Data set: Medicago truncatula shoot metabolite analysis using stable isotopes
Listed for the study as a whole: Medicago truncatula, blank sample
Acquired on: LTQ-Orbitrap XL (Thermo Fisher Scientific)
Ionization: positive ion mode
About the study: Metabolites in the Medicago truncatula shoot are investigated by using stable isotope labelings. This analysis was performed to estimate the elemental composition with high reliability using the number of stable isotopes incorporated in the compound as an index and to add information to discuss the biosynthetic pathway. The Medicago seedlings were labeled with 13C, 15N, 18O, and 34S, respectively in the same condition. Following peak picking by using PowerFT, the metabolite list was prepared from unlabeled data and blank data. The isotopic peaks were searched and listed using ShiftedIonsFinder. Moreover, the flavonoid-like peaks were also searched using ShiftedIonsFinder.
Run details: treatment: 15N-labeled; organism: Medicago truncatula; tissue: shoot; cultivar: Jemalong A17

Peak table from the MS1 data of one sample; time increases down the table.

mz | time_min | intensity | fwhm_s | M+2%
555.215 | 17.89 | 1.5e5 | 7 | -
410.130 | 17.89 | 1.2e5 | 12 | -
557.208 | 17.89 | 1.1e5 | 7 | -
428.177 | 17.89 | 1.1e5 | 8 | -
556.211 | 17.89 | 1.1e5 | 7 | -
353.135 | 17.91 | 4.4e5 | 10 | 48
354.132 | 17.91 | 2.4e5 | 10 | 13
336.108 | 17.91 | 1.1e5 | 8 | 10
328.233 | 17.95 | 4.0e5 | 9 | -
300.202 | 17.95 | 2.4e5 | 9 | -
195.088 | 17.98 | 5.4e5 | 38 | -
278.163 | 17.98 | 2.8e5 | 9 | -
283.108 | 17.98 | 2.1e5 | 9 | -
282.111 | 17.98 | 1.6e5 | 9 | -
173.030 | 17.98 | 1.2e5 | 225 | -
184.003 | 17.98 | 1.2e5 | 68 | -
368.156 | 17.98 | 1.1e5 | 12 | -
283.175 | 17.98 | 1.1e5 | 9 | -
406.171 | 18.01 | 3.8e5 | 8 | -
371.160 | 18.01 | 1.9e5 | 11 | -
369.166 | 18.01 | 1.4e5 | 11 | -
205.084 | 18.04 | 3.0e5 | 9 | -
340.161 | 18.04 | 2.1e5 | 9 | -
321.118 | 18.04 | 1.3e5 | 9 | -
356.156 | 18.04 | 1.3e5 | 11 | -
424.255 | 18.08 | 4.2e5 | 9 | -
436.343 | 18.08 | 3.2e5 | 295 | -
196.061 | 18.08 | 2.5e5 | 11 | -
429.210 | 18.08 | 1.8e5 | 9 | -
209.154 | 18.08 | 1.8e5 | 9 | -
316.212 | 18.08 | 1.7e5 | 9 | -
358.114 | 18.08 | 1.3e5 | 9 | -
503.261 | 18.08 | 1.2e5 | 16 | -
427.098 | 18.08 | 1.1e5 | 11 | -
243.063 | 18.12 | 5.7e5 | 11 | -
422.143 | 18.12 | 4.0e5 | 11 | -
421.146 | 18.12 | 3.9e5 | 11 | -
375.093 | 18.12 | 2.3e5 | 11 | -
323.088 | 18.12 | 1.9e5 | 13 | 15
428.213 | 18.12 | 1.8e5 | 11 | -
403.197 | 18.12 | 1.4e5 | 9 | -
426.101 | 18.12 | 1.1e5 | 11 | -
400.182 | 18.16 | 5.6e5 | 11 | -
511.183 | 18.16 | 3.1e5 | 9 | -
405.137 | 18.16 | 2.9e5 | 11 | -
242.066 | 18.16 | 2.0e5 | 11 | -
512.180 | 18.16 | 1.8e5 | 9 | -
510.186 | 18.16 | 1.7e5 | 9 | -
458.188 | 18.16 | 1.5e5 | 9 | -
509.189 | 18.16 | 1.2e5 | 9 | -
513.177 | 18.16 | 1.1e5 | 9 | -
365.145 | 18.16 | 1.1e5 | 11 | -
331.100 | 18.19 | 3.7e5 | 11 | -
194.550 | 18.19 | 1.8e5 | 11 | -
349.186 | 18.19 | 1.3e5 | 11 | -
368.228 | 18.19 | 1.2e5 | 13 | -
342.213 | 18.23 | 1.9e5 | 9 | -
555.215 | 18.23 | 1.6e5 | 9 | 57
401.171 | 18.27 | 6.6e5 | 9 | -
399.177 | 18.27 | 3.9e5 | 9 | -
400.174 | 18.27 | 3.4e5 | 9 | -
392.119 | 18.27 | 2.0e5 | 9 | -
423.153 | 18.27 | 1.2e5 | 9 | -
455.117 | 18.30 | 4.9e5 | 9 | -
478.193 | 18.30 | 4.8e5 | 9 | -
214.108 | 18.30 | 4.5e5 | 11 | 12
215.105 | 18.30 | 4.2e5 | 9 | -
127.039 | 18.30 | 1.7e5 | 13 | -
347.132 | 18.34 | 3.9e5 | 9 | -
163.097 | 18.34 | 3.3e5 | 9 | -
325.150 | 18.34 | 3.1e5 | 9 | -
202.565 | 18.34 | 1.5e5 | 9 | -
398.203 | 18.38 | 3.6e5 | 19 | -
382.208 | 18.38 | 2.2e5 | 13 | -
387.163 | 18.38 | 1.7e5 | 11 | -
235.131 | 18.41 | 1.9e5 | 9 | -
234.134 | 18.41 | 1.1e5 | 9 | -
367.160 | 18.45 | 3.1e5 | 11 | -
406.244 | 18.45 | 1.6e5 | 9 | -
175.148 | 18.45 | 1.5e5 | 9 | -
411.199 | 18.45 | 1.3e5 | 9 | -
713.267 | 18.45 | 1.1e5 | 11 | -
370.171 | 18.45 | 1.1e5 | 11 | -
403.197 | 18.49 | 7.0e5 | 8 | -
102.034 | 18.49 | 3.7e5 | 106 | -
249.061 | 18.52 | 5.6e5 | 10 | -
222.071 | 18.52 | 2.4e5 | 8 | -
368.192 | 18.52 | 2.3e5 | 8 | -
429.166 | 18.52 | 2.0e5 | 10 | -
210.563 | 18.52 | 1.7e5 | 8 | -
662.287 | 18.52 | 1.6e5 | 8 | -
323.134 | 18.52 | 1.3e5 | 8 | -
305.123 | 18.52 | 1.3e5 | 10 | -
407.087 | 18.52 | 1.2e5 | 10 | -
427.172 | 18.52 | 1.2e5 | 10 | -
433.135 | 18.55 | 6.9e5 | 8 | -
325.134 | 18.55 | 4.7e5 | 8 | -
324.137 | 18.55 | 3.3e5 | 8 | 28
319.152 | 18.55 | 1.5e5 | 8 | -
323.140 | 18.55 | 1.3e5 | 8 | -
455.117 | 18.55 | 1.2e5 | 8 | -
384.187 | 18.59 | 2.1e5 | 12 | -
569.250 | 18.59 | 1.5e5 | 8 | 54
349.150 | 18.59 | 1.2e5 | 14 | -
382.171 | 18.62 | 1.2e5 | 12 | -
187.560 | 18.66 | 4.2e5 | 10 | -
371.160 | 18.66 | 1.8e5 | 8 | -
163.060 | 18.66 | 1.8e5 | 10 | -
340.197 | 18.66 | 1.6e5 | 10 | -
305.077 | 18.66 | 1.4e5 | 10 | -
369.166 | 18.66 | 1.3e5 | 8 | -
297.123 | 18.69 | 1.7e5 | 8 | -
379.092 | 18.69 | 1.6e5 | 10 | -
382.208 | 18.72 | 2.9e5 | 8 | -
365.181 | 18.72 | 1.8e5 | 8 | -
359.134 | 18.72 | 1.5e5 | 8 | -
387.163 | 18.72 | 1.3e5 | 8 | -
197.081 | 18.72 | 1.1e5 | 11 | -
470.224 | 18.76 | 2.4e5 | 9 | -
461.101 | 18.76 | 1.3e5 | 13 | -
102.034 | 18.80 | 3.2e5 | 24 | -
390.140 | 18.80 | 1.3e5 | 9 | -
399.166 | 18.83 | 6.0e5 | 10 | -
439.158 | 18.83 | 5.6e5 | 10 | -
428.213 | 18.83 | 5.4e5 | 10 | -
299.077 | 18.83 | 3.0e5 | 8 | -
364.124 | 18.83 | 2.1e5 | 8 | -
365.145 | 18.83 | 1.9e5 | 8 | -
237.112 | 18.83 | 1.8e5 | 10 | -
228.065 | 18.83 | 1.7e5 | 8 | -
595.188 | 18.83 | 1.1e5 | 8 | -
427.195 | 18.86 | 5.0e5 | 8 | -
222.083 | 18.86 | 3.0e5 | 8 | -
387.202 | 18.86 | 2.4e5 | 8 | -
191.143 | 18.86 | 2.4e5 | 8 | -
425.203 | 18.86 | 2.3e5 | 11 | -
569.251 | 18.86 | 1.3e5 | 8 | -
450.271 | 18.86 | 1.1e5 | 8 | -
332.135 | 18.86 | 1.1e5 | 8 | -
370.171 | 18.90 | 4.1e5 | 7 | -
744.366 | 18.90 | 1.7e5 | 7 | -
335.134 | 18.90 | 1.6e5 | 9 | -
530.214 | 18.90 | 1.4e5 | 9 | -
510.256 | 18.90 | 1.4e5 | 9 | -
375.127 | 18.90 | 1.3e5 | 9 | -
317.124 | 18.90 | 1.1e5 | 9 | -
531.211 | 18.90 | 1.1e5 | 9 | -
344.229 | 18.92 | 3.1e5 | 8 | -
471.082 | 18.92 | 2.6e5 | 15 | -
372.260 | 18.92 | 2.0e5 | 8 | -
361.081 | 18.92 | 1.7e5 | 15 | -
368.156 | 18.92 | 1.4e5 | 15 | -
182.532 | 18.92 | 1.1e5 | 11 | -
201.558 | 18.95 | 5.8e5 | 11 | -
452.109 | 18.95 | 4.5e5 | 8 | -
433.123 | 18.95 | 4.4e5 | 8 | -
433.145 | 18.95 | 4.2e5 | 11 | -
314.076 | 18.95 | 2.7e5 | 8 | -
433.150 | 18.95 | 2.4e5 | 8 | -
433.117 | 18.95 | 2.2e5 | 6 | -
433.155 | 18.95 | 1.8e5 | 11 | -
433.166 | 18.95 | 1.5e5 | 9 | -
309.191 | 18.95 | 1.4e5 | 8 | -
433.104 | 18.95 | 1.4e5 | 8 | -
340.153 | 18.95 | 1.2e5 | 9 | -
777.244 | 18.97 | 6.7e5 | 8 | 9
558.172 | 18.97 | 5.9e5 | 8 | -
793.209 | 18.97 | 4.7e5 | 9 | 8
231.050 | 18.97 | 4.3e5 | 9 | -
342.108 | 18.97 | 4.0e5 | 8 | -
774.236 | 18.97 | 3.8e5 | 6 | -
497.115 | 18.97 | 3.5e5 | 6 | -
571.188 | 18.97 | 3.4e5 | 6 | -
479.104 | 18.97 | 3.4e5 | 6 | -
503.172 | 18.97 | 3.3e5 | 8 | -
341.158 | 18.97 | 3.3e5 | 9 | -
471.091 | 18.97 | 2.8e5 | 8 | -
683.208 | 18.97 | 2.8e5 | 9 | -
613.172 | 18.97 | 2.7e5 | 8 | -
173.526 | 18.97 | 2.6e5 | 11 | -
645.262 | 18.97 | 2.4e5 | 6 | -
719.236 | 18.97 | 2.4e5 | 8 | -
553.178 | 18.97 | 2.3e5 | 6 | -
829.236 | 18.97 | 2.3e5 | 6 | -
935.300 | 18.97 | 2.2e5 | 6 | -
910.321 | 18.97 | 2.1e5 | 6 | -
990.300 | 18.97 | 2.0e5 | 6 | -
108.284 | 18.97 | 1.9e5 | 9 | -
880.299 | 18.97 | 1.7e5 | 6 | -
664.235 | 18.97 | 1.6e5 | 6 | -
105.018 | 18.97 | 1.6e5 | 8 | -
668.173 | 18.97 | 1.5e5 | 6 | -
361.090 | 18.97 | 1.5e5 | 9 | -
450.162 | 18.97 | 1.4e5 | 6 | -
1005.336 | 18.97 | 1.4e5 | 8 | -
305.124 | 18.97 | 1.4e5 | 9 | -
799.226 | 18.97 | 1.4e5 | 9 | -
515.125 | 18.97 | 1.3e5 | 6 | -
1204.417 | 18.97 | 1.2e5 | 6 | -
903.209 | 18.97 | 1.1e5 | 9 | -
307.103 | 18.97 | 1.1e5 | 8 | -
461.094 | 18.97 | 1.1e5 | 6 | -
367.161 | 19.00 | 4.3e5 | 8 | -
892.368 | 19.00 | 2.0e5 | 6 | -
340.168 | 19.00 | 1.5e5 | 11 | -
690.320 | 19.00 | 1.3e5 | 8 | -
433.161 | 19.00 | 1.1e5 | 9 | -
467.162 | 19.00 | 1.1e5 | 8 | -
155.155 | 19.03 | 6.5e5 | 10 | -
344.135 | 19.03 | 6.3e5 | 8 | -
281.160 | 19.03 | 2.5e5 | 8 | -
326.218 | 19.03 | 2.2e5 | 7 | -
407.087 | 19.03 | 2.0e5 | 15 | -
465.195 | 19.03 | 1.4e5 | 8 | -
488.271 | 19.03 | 1.3e5 | 8 | -
298.187 | 19.03 | 1.2e5 | 7 | -
312.166 | 19.05 | 1.2e5 | 9 | -
888.372 | 19.05 | 1.1e5 | 7 | -
369.145 | 19.08 | 5.4e5 | 10 | -
217.084 | 19.08 | 4.9e5 | 10 | -
456.245 | 19.08 | 4.2e5 | 8 | -
367.151 | 19.08 | 3.9e5 | 10 | -
461.200 | 19.08 | 3.9e5 | 8 | -
484.276 | 19.08 | 3.8e5 | 8 | -
368.148 | 19.08 | 2.9e5 | 10 | -
216.087 | 19.08 | 1.7e5 | 10 | -
337.118 | 19.08 | 1.2e5 | 10 | -
239.086 | 19.08 | 1.2e5 | 8 | -
370.171 | 19.15 | 1.5e5 | 10 | -
406.208 | 19.19 | 4.6e5 | 8 | -
412.218 | 19.19 | 2.3e5 | 8 | -
411.163 | 19.19 | 1.9e5 | 13 | -
102.128 | 19.19 | 1.8e5 | 38 | -
209.117 | 19.19 | 1.6e5 | 8 | -
434.239 | 19.19 | 1.1e5 | 8 | -
411.155 | 19.22 | 4.5e5 | 10 | -
167.013 | 19.22 | 4.3e5 | 66 | -
386.239 | 19.22 | 2.7e5 | 8 | -
409.161 | 19.22 | 2.6e5 | 10 | -
278.163 | 19.22 | 2.5e5 | 8 | -
219.100 | 19.22 | 2.4e5 | 10 | -
410.158 | 19.22 | 2.3e5 | 10 | -
425.202 | 19.22 | 2.3e5 | 10 | -
424.255 | 19.22 | 2.0e5 | 8 | -
1079.267 | 19.22 | 1.7e5 | 6 | -
125.986 | 19.25 | 3.0e5 | 66 | -
456.213 | 19.25 | 2.1e5 | 10 | -
406.171 | 19.25 | 1.6e5 | 8 | -
130.159 | 19.25 | 1.5e5 | 13 | -
454.219 | 19.25 | 1.4e5 | 8 | -
455.216 | 19.25 | 1.3e5 | 10 | -
382.208 | 19.25 | 1.3e5 | 8 | -
267.149 | 19.25 | 1.2e5 | 8 | -
453.234 | 19.25 | 1.1e5 | 11 | -
316.212 | 19.29 | 2.5e5 | 11 | -
223.156 | 19.29 | 1.1e5 | 11 | -
404.156 | 19.32 | 1.9e5 | 9 | -
409.111 | 19.32 | 1.3e5 | 11 | -
373.184 | 19.36 | 3.9e5 | 12 | -
381.176 | 19.36 | 3.2e5 | 9 | -
396.260 | 19.36 | 2.6e5 | 12 | -
368.228 | 19.36 | 1.5e5 | 12 | -
363.166 | 19.36 | 1.3e5 | 9 | -
426.234 | 19.36 | 1.3e5 | 9 | -
403.158 | 19.36 | 1.1e5 | 9 | -
467.162 | 19.40 | 2.2e5 | 9 | -
469.156 | 19.40 | 1.7e5 | 9 | -
466.165 | 19.40 | 1.6e5 | 9 | -
468.159 | 19.40 | 1.3e5 | 9 | -
416.374 | 19.40 | 1.2e5 | 319 | -
406.208 | 19.44 | 5.8e5 | 9 | -
452.213 | 19.44 | 5.6e5 | 9 | -
151.112 | 19.44 | 4.5e5 | 9 | -
480.245 | 19.44 | 3.4e5 | 9 | -
457.169 | 19.44 | 3.4e5 | 9 | -
417.176 | 19.44 | 2.7e5 | 9 | -
209.117 | 19.44 | 2.0e5 | 9 | -
434.239 | 19.44 | 2.0e5 | 9 | -
247.180 | 19.44 | 1.9e5 | 12 | -
411.163 | 19.44 | 1.8e5 | 9 | -
237.070 | 19.44 | 1.3e5 | 9 | -
263.139 | 19.48 | 6.2e5 | 9 | -
595.167 | 19.48 | 4.9e5 | 9 | -
472.203 | 19.48 | 4.5e5 | 9 | -
262.142 | 19.48 | 3.3e5 | 9 | -
207.076 | 19.48 | 2.2e5 | 9 | -
261.145 | 19.48 | 2.1e5 | 9 | -
206.079 | 19.48 | 1.2e5 | 9 | -
285.121 | 19.48 | 1.2e5 | 9 | -
538.287 | 19.52 | 3.2e5 | 9 | -
515.211 | 19.52 | 2.6e5 | 9 | -
209.154 | 19.52 | 2.6e5 | 9 | -
400.218 | 19.52 | 1.8e5 | 11 | -
412.218 | 19.52 | 1.8e5 | 9 | -
184.003 | 19.52 | 1.1e5 | 63 | -
525.198 | 19.56 | 4.7e5 | 9 | -
527.192 | 19.56 | 2.8e5 | 9 | -
526.195 | 19.56 | 2.6e5 | 9 | -
353.150 | 19.56 | 2.3e5 | 9 | -
351.156 | 19.56 | 2.1e5 | 9 | -
257.081 | 19.56 | 1.6e5 | 9 | -
352.153 | 19.56 | 1.6e5 | 11 | -
524.201 | 19.56 | 1.2e5 | 9 | -
340.161 | 19.59 | 2.8e5 | 13 | -
368.192 | 19.59 | 1.1e5 | 11 | -
369.080 | 19.63 | 6.7e5 | 11 | -
392.156 | 19.63 | 6.3e5 | 11 | -
406.244 | 19.63 | 5.3e5 | 11 | -
697.273 | 19.63 | 2.3e5 | 8 | 22
434.276 | 19.63 | 2.1e5 | 11 | -
411.200 | 19.63 | 2.1e5 | 11 | -
175.148 | 19.63 | 2.1e5 | 11 | -
371.207 | 19.63 | 1.1e5 | 11 | -
396.187 | 19.66 | 6.8e5 | 11 | -
424.218 | 19.66 | 3.5e5 | 11 | -
401.142 | 19.66 | 2.3e5 | 11 | -
113.096 | 19.66 | 1.3e5 | 11 | -
519.244 | 19.70 | 3.4e5 | 11 | -
379.100 | 19.70 | 3.1e5 | 9 | -
416.286 | 19.70 | 3.0e5 | 11 | -
373.184 | 19.70 | 2.7e5 | 9 | -
402.176 | 19.70 | 2.3e5 | 9 | -
396.260 | 19.70 | 1.6e5 | 9 | -
466.193 | 19.70 | 1.5e5 | 11 | -
398.109 | 19.70 | 1.4e5 | 11 | -
388.255 | 19.70 | 1.4e5 | 11 | -
307.176 | 19.77 | 5.7e5 | 13 | -
425.174 | 19.77 | 1.6e5 | 9 | -
424.179 | 19.77 | 1.1e5 | 11 | -
302.124 | 19.80 | 6.8e5 | 8 | 20
325.103 | 19.80 | 5.3e5 | 8 | -
525.198 | 19.80 | 4.3e5 | 10 | -
320.147 | 19.80 | 3.8e5 | 8 | -
324.106 | 19.80 | 3.4e5 | 8 | 21
526.195 | 19.80 | 2.9e5 | 10 | -
527.192 | 19.80 | 2.5e5 | 8 | -
319.150 | 19.80 | 2.5e5 | 8 | -
348.179 | 19.80 | 2.4e5 | 8 | -
163.060 | 19.80 | 1.7e5 | 8 | -
191.551 | 19.80 | 1.6e5 | 8 | -
347.182 | 19.80 | 1.5e5 | 8 | -
200.556 | 19.80 | 1.2e5 | 8 | -
387.073 | 19.80 | 1.2e5 | 8 | -
191.052 | 19.80 | 1.2e5 | 8 | -
324.202 | 19.80 | 1.1e5 | 10 | -
338.145 | 19.84 | 3.3e5 | 8 | -
127.112 | 19.84 | 2.2e5 | 10 | -
329.157 | 19.84 | 2.2e5 | 10 | -
352.233 | 19.84 | 2.1e5 | 10 | -
109.101 | 19.84 | 1.5e5 | 8 | -
411.163 | 19.87 | 6.5e5 | 8 | -
434.239 | 19.87 | 4.9e5 | 8 | -
381.176 | 19.87 | 4.8e5 | 10 | -
458.260 | 19.87 | 3.9e5 | 10 | -
389.181 | 19.87 | 2.6e5 | 8 | -
214.068 | 19.87 | 2.2e5 | 8 | -
441.234 | 19.87 | 2.0e5 | 13 | -
403.158 | 19.87 | 1.5e5 | 10 | -
363.165 | 19.87 | 1.4e5 | 10 | -
426.234 | 19.87 | 1.3e5 | 10 | -
413.202 | 19.87 | 1.3e5 | 8 | -
281.160 | 19.87 | 1.3e5 | 8 | -
384.187 | 19.91 | 7.0e5 | 10 | -
440.218 | 19.91 | 5.6e5 | 8 | -
395.160 | 19.91 | 4.7e5 | 10 | -
393.166 | 19.91 | 3.5e5 | 8 | -
438.224 | 19.91 | 3.4e5 | 8 | -
412.218 | 19.91 | 3.2e5 | 10 | -
389.142 | 19.91 | 3.0e5 | 10 | -
439.222 | 19.91 | 2.9e5 | 8 | -
367.160 | 19.91 | 2.9e5 | 10 | -
417.176 | 19.91 | 2.8e5 | 12 | -
394.163 | 19.91 | 2.7e5 | 10 | -
249.061 | 19.91 | 2.4e5 | 10 | -
317.123 | 19.91 | 1.5e5 | 8 | -
341.113 | 19.91 | 1.2e5 | 8 | -
398.203 | 19.91 | 1.2e5 | 10 | -
400.218 | 19.94 | 4.0e5 | 10 | -
228.065 | 19.94 | 1.9e5 | 8 | -
439.158 | 19.94 | 1.7e5 | 8 | -
462.234 | 19.94 | 1.7e5 | 8 | -
309.118 | 19.94 | 1.7e5 | 8 | -
457.169 | 19.98 | 4.3e5 | 14 | -
231.100 | 19.98 | 4.2e5 | 10 | -
480.245 | 19.98 | 2.5e5 | 16 | -
230.103 | 19.98 | 2.0e5 | 10 | -
237.070 | 19.98 | 1.9e5 | 12 | -
538.287 | 19.98 | 1.8e5 | 10 | -
624.287 | 19.98 | 1.4e5 | 8 | -
452.213 | 20.01 | 3.1e5 | 20 | -
430.265 | 20.01 | 1.9e5 | 8 | -
151.112 | 20.01 | 1.4e5 | 21 | -
508.240 | 20.01 | 1.2e5 | 8 | -
456.245 | 20.04 | 5.4e5 | 8 | -
484.276 | 20.04 | 4.3e5 | 9 | -
289.082 | 20.04 | 3.0e5 | 11 | 9
683.293 | 20.04 | 2.3e5 | 8 | -
247.180 | 20.04 | 1.9e5 | 8 | -
687.281 | 20.04 | 1.4e5 | 8 | -
439.217 | 20.04 | 1.4e5 | 8 | -
